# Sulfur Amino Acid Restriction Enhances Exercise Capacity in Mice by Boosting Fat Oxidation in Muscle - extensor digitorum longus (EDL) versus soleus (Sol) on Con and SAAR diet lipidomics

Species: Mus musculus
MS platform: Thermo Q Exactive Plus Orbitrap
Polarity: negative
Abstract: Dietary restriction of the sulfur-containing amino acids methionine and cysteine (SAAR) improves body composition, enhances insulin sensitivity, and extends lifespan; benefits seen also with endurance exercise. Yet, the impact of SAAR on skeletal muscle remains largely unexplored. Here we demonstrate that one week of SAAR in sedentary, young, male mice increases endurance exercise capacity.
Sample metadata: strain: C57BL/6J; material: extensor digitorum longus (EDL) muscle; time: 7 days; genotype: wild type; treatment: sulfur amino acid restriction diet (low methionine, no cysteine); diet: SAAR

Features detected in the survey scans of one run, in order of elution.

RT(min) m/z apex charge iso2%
14.96 415.234 3.9e4 - -
14.98 747.545 1.1e5 - -
14.98 800.498 9.1e4 - -
14.98 998.766 7.9e4 - -
14.98 829.535 7.0e4 - -
14.98 662.970 6.5e4 - -
14.98 277.145 5.4e4 - -
14.98 215.129 5.2e4 - -
14.98 786.302 4.5e4 - -
14.98 212.849 3.5e4 - -
15.00 239.060 9.2e4 - -
15.00 906.542 6.7e4 - -
15.00 467.411 6.4e4 - -
15.00 906.457 5.6e4 - -
15.00 255.102 5.1e4 - -
15.00 379.083 4.9e4 - -
15.00 286.000 4.6e4 - -
15.03 543.442 4.8e4 - -
15.03 283.418 4.7e4 - -
15.05 952.627 1.0e5 - -
15.05 898.557 6.9e4 - -
15.05 671.587 6.3e4 - -
15.05 902.611 6.2e4 - -
15.05 255.124 6.0e4 - -
15.05 283.119 4.7e4 - -
15.07 649.514 1.1e5 - -
15.07 830.636 9.7e4 1 -
15.07 791.762 8.2e4 - -
15.07 663.629 8.0e4 - -
15.07 697.588 6.5e4 - -
15.07 819.792 6.3e4 - -
15.07 852.511 5.5e4 - -
15.07 675.536 5.3e4 - -
15.07 267.144 4.2e4 - -
15.07 730.540 3.8e4 - -
15.07 706.959 3.1e4 - -
15.07 323.189 3.1e4 - -
15.10 851.519 8.9e4 - -
15.10 610.542 8.6e4 - -
15.10 688.967 4.1e4 - -
